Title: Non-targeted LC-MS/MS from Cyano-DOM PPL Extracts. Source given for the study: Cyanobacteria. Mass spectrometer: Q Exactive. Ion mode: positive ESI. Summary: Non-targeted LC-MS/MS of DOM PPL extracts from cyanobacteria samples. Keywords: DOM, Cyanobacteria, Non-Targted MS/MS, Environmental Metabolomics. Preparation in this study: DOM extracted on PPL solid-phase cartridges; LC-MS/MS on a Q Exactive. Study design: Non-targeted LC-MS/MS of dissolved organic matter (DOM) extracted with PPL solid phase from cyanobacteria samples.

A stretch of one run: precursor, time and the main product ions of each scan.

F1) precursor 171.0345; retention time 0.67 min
[148.0184, 1.00] | [97.0079, 0.50] | [130.0079, 0.49] | [120.0237, 0.27] | [78.9971, 0.11] | [88.9527, 0.04] | [102.0132, 0.04] | [125.0025, 0.03] | [89.0711, 0.03]

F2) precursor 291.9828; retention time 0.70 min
[222.9613, 1.00] | [232.9284, 0.83] | [250.9386, 0.45] | [250.9575, 0.28] | [240.9718, 0.20] | [84.9598, 0.20] | [214.9173, 0.16] | [268.9115, 0.11] | [204.9330, 0.10] | [268.9667, 0.10] | [158.9278, 0.09] | [250.9016, 0.08] | [186.9225, 0.08] | [178.9711, 0.07] | [224.9215, 0.06] | [194.9112, 0.06] | [176.9386, 0.05] | [208.9541, 0.05] | [222.9067, 0.03]

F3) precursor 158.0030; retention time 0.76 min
[125.0025, 1.00] | [106.9922, 0.41] | [97.0079, 0.22] | [102.0917, 0.07] | [78.9971, 0.07] | [158.0026, 0.03]

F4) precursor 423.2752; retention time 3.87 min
[89.0599, 1.00] | [133.0859, 0.64] | [177.1120, 0.27] | [80.0545, 0.14] | [102.0679, 0.14] | [221.1385, 0.12] | [199.1250, 0.11] | [73.0284, 0.10] | [87.0443, 0.10] | [155.0990, 0.09] | [124.0807, 0.09] | [406.2480, 0.08] | [243.1516, 0.04] | [146.0938, 0.04] | [73.0648, 0.03] | [131.0703, 0.03]

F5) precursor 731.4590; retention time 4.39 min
[133.0858, 1.00] | [177.1120, 0.41] | [221.1386, 0.19] | [102.0678, 0.11] | [199.1250, 0.10] | [131.0702, 0.09] | [117.0910, 0.08] | [124.0805, 0.07] | [155.0990, 0.07] | [175.0964, 0.06] | [243.1515, 0.05] | [113.0598, 0.05] | [146.0936, 0.04] | [353.2170, 0.03] | [103.0390, 0.03] | [265.1649, 0.03]

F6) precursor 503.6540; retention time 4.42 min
[133.0859, 1.00] | [177.1119, 0.38] | [130.1591, 0.30] | [131.0701, 0.25] | [131.1626, 0.14] | [221.1385, 0.13] | [199.1254, 0.10] | [175.0964, 0.09] | [124.0807, 0.09] | [113.0596, 0.08] | [146.0935, 0.06] | [309.1907, 0.05] | [117.0911, 0.05] | [115.0756, 0.04] | [459.2823, 0.04] | [265.1638, 0.04] | [301.7601, 0.04] | [155.0993, 0.04] | [183.1034, 0.04] | [133.0422, 0.03] | [371.2313, 0.03] | [123.0811, 0.03] | [134.0894, 0.03]

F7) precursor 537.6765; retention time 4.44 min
[133.0859, 1.00] | [177.1120, 0.61] | [221.1384, 0.32] | [199.1250, 0.24] | [124.0807, 0.15] | [155.0990, 0.14] | [243.1517, 0.12] | [265.1647, 0.09] | [131.0703, 0.08] | [146.0937, 0.07] | [164.1042, 0.06] | [168.1071, 0.06] | [175.0965, 0.05] | [283.1747, 0.05] | [327.2027, 0.04] | [117.0911, 0.04] | [309.1912, 0.04]

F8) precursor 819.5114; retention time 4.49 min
[133.0859, 1.00] | [177.1120, 0.34] | [221.1393, 0.27] | [124.0805, 0.11] | [199.1249, 0.10] | [131.0701, 0.09] | [175.0962, 0.08] | [756.9893, 0.06] | [243.1510, 0.06] | [283.1772, 0.05] | [649.8558, 0.05] | [480.7614, 0.05] | [113.0598, 0.05] | [155.0994, 0.05] | [117.0909, 0.04] | [353.2173, 0.04] | [257.1690, 0.04]

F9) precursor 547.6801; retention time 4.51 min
[133.0859, 1.00] | [177.1118, 0.44] | [131.0697, 0.17] | [221.1386, 0.13] | [175.0962, 0.12] | [124.0805, 0.09] | [199.1248, 0.08] | [130.1583, 0.07] | [147.1011, 0.07] | [155.0986, 0.06] | [113.0596, 0.06] | [243.1523, 0.06] | [265.1646, 0.06] | [134.0887, 0.05] | [230.1548, 0.04] | [115.0745, 0.04] | [139.0747, 0.04] | [147.0656, 0.04] | [164.9712, 0.04]

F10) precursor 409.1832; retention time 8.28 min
[172.1153, 1.00] | [116.0530, 0.77] | [57.0701, 0.45] | [204.0874, 0.23] | [59.9904, 0.16] | [89.0421, 0.05] | [55.0545, 0.05]

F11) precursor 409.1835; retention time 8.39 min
[172.1153, 1.00] | [116.0530, 0.77] | [57.0701, 0.41] | [204.0875, 0.23] | [59.9904, 0.17] | [89.0421, 0.05] | [55.0545, 0.04]

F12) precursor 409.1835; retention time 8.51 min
[172.1153, 1.00] | [116.0530, 0.74] | [57.0701, 0.40] | [204.0875, 0.22] | [59.9904, 0.15] | [55.0545, 0.05] | [89.0421, 0.04]

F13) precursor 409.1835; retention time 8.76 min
[172.1152, 1.00] | [116.0530, 0.80] | [57.0701, 0.43] | [204.0874, 0.24] | [59.9904, 0.17] | [89.0420, 0.05] | [55.0545, 0.04]

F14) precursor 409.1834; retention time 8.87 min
[172.1153, 1.00] | [116.0530, 0.73] | [57.0701, 0.40] | [204.0875, 0.22] | [59.9904, 0.15] | [89.0421, 0.05] | [55.0545, 0.04]

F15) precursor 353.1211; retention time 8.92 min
[116.0530, 1.00] | [172.1152, 0.85] | [57.0701, 0.32] | [204.0874, 0.28] | [88.0217, 0.17] | [59.9904, 0.14] | [148.0248, 0.09] | [89.0420, 0.06] | [55.0545, 0.05]

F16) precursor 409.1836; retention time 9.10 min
[172.1153, 1.00] | [116.0530, 0.77] | [57.0701, 0.41] | [204.0875, 0.23] | [59.9904, 0.15] | [89.0421, 0.05] | [55.0545, 0.04]

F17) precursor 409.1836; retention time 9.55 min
[172.1153, 1.00] | [116.0530, 0.73] | [57.0701, 0.43] | [204.0875, 0.22] | [59.9904, 0.15] | [55.0545, 0.04] | [392.3058, 0.04] | [89.0420, 0.04]

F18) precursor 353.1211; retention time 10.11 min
[116.0530, 1.00] | [172.1152, 0.85] | [57.0701, 0.32] | [204.0874, 0.30] | [88.0217, 0.17] | [59.9904, 0.15] | [148.0249, 0.10] | [89.0421, 0.06] | [55.0545, 0.05] | [128.1433, 0.03]

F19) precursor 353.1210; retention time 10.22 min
[116.0529, 1.00] | [172.1152, 0.83] | [57.0701, 0.31] | [204.0873, 0.29] | [88.0216, 0.16] | [59.9904, 0.15] | [148.0248, 0.09] | [89.0420, 0.06] | [55.0544, 0.05] | [128.1432, 0.03] | [72.0807, 0.03]

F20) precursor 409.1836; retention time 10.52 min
[172.1153, 1.00] | [116.0530, 0.73] | [57.0701, 0.41] | [204.0875, 0.23] | [59.9904, 0.15] | [55.0545, 0.04] | [89.0422, 0.04]

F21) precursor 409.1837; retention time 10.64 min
[172.1153, 1.00] | [116.0530, 0.74] | [57.0701, 0.40] | [204.0874, 0.22] | [59.9904, 0.15] | [55.0545, 0.05] | [89.0421, 0.04]

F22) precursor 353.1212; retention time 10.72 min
[116.0530, 1.00] | [172.1153, 0.82] | [57.0701, 0.32] | [204.0875, 0.29] | [88.0217, 0.16] | [59.9904, 0.14] | [148.0249, 0.09] | [89.0421, 0.06] | [55.0545, 0.05] | [72.0808, 0.03]

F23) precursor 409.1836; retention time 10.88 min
[172.1153, 1.00] | [116.0530, 0.76] | [57.0701, 0.44] | [204.0875, 0.22] | [59.9904, 0.16] | [89.0421, 0.05] | [55.0545, 0.05]

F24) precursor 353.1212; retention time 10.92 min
[116.0529, 1.00] | [172.1152, 0.84] | [57.0701, 0.31] | [204.0873, 0.31] | [88.0217, 0.16] | [59.9904, 0.14] | [148.0248, 0.09] | [89.0420, 0.06] | [55.0544, 0.05]

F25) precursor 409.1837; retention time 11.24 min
[172.1153, 1.00] | [116.0530, 0.74] | [57.0701, 0.42] | [204.0874, 0.23] | [59.9904, 0.15] | [89.0421, 0.05] | [55.0545, 0.04]

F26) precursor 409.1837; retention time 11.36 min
[172.1153, 1.00] | [116.0530, 0.73] | [57.0701, 0.41] | [204.0875, 0.23] | [59.9904, 0.16] | [55.0545, 0.04] | [89.0421, 0.04]

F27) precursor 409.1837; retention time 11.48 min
[172.1153, 1.00] | [116.0530, 0.78] | [57.0701, 0.45] | [204.0876, 0.22] | [59.9904, 0.16] | [89.0422, 0.04] | [55.0545, 0.04]

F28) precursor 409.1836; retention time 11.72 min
[172.1153, 1.00] | [116.0530, 0.73] | [57.0701, 0.41] | [204.0876, 0.20] | [59.9904, 0.14] | [55.0546, 0.04] | [89.0419, 0.04]
